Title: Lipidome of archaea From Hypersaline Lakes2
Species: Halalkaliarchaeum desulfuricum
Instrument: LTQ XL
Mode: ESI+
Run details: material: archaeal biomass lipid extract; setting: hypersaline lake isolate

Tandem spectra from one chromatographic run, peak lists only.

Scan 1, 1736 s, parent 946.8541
221.179 2
265.237 5
309.307 4
339.389 5
353.288 4
383.428 4
397.399 3
441.313 3
485.277 2
679.541 6
841.693 2
929.631 100
930.639 45
931.728 11

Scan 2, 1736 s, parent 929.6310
221.216 45
265.170 54
309.308 65
339.330 53
353.269 42
383.341 75
397.390 50
441.330 35
485.455 32
529.268 32
647.480 30
679.629 100
841.743 57
885.705 85

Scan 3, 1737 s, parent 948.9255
221.157 4
265.260 4
309.264 6
339.388 4
353.222 5
383.406 3
397.245 4
441.446 3
485.444 3
679.450 4
929.698 100
930.678 45
931.748 57
932.702 20

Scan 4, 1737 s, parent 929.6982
221.159 56
265.172 47
267.208 36
309.241 55
339.277 39
353.357 57
383.365 83
397.334 74
441.275 60
485.315 48
573.480 41
679.545 100
841.615 62
885.637 90

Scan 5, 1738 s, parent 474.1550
133.146 6
177.145 6
207.760 11
221.197 11
251.764 20
265.183 5
287.265 4
340.412 100
341.410 5
348.863 46
376.997 3
459.299 7
465.417 7
466.317 3

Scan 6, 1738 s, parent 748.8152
197.240 5
214.261 19
605.595 8
607.707 9
608.790 4
661.692 11
662.700 5
679.672 31
680.710 16
713.728 4
730.776 100
731.745 90
732.721 35
746.716 4

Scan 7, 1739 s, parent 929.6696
309.257 100
339.349 73
353.171 72
383.158 71
397.188 57
441.439 62
485.397 37
529.434 30
573.338 38
621.488 28
679.523 91
841.582 81
885.690 91
886.801 35

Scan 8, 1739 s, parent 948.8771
265.229 3
309.282 4
339.327 4
353.291 4
383.314 3
397.341 4
441.301 3
485.443 3
529.382 3
679.544 4
929.709 100
930.656 45
931.667 36
932.655 15

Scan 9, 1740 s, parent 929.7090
265.208 60
309.274 59
339.365 74
353.327 80
383.298 88
397.422 68
441.435 36
485.438 37
529.401 38
577.658 36
679.578 100
680.587 48
841.641 81
885.703 62

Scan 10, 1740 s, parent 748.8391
197.197 5
214.171 20
605.681 10
606.617 5
607.587 8
661.732 10
662.748 5
679.638 27
680.722 13
713.782 4
730.682 100
731.705 82
732.787 31
733.883 4

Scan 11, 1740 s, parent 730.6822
644.736 5
645.699 2
659.702 4
660.864 2
661.657 9
662.593 5
663.782 3
686.758 6
687.700 4
713.675 100
714.691 51
715.767 10

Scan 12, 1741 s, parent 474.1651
133.077 6
177.065 4
199.201 10
229.759 8
243.167 14
265.280 7
273.722 5
309.182 3
340.382 100
341.308 5
348.742 48
376.959 6
459.433 6
465.555 10
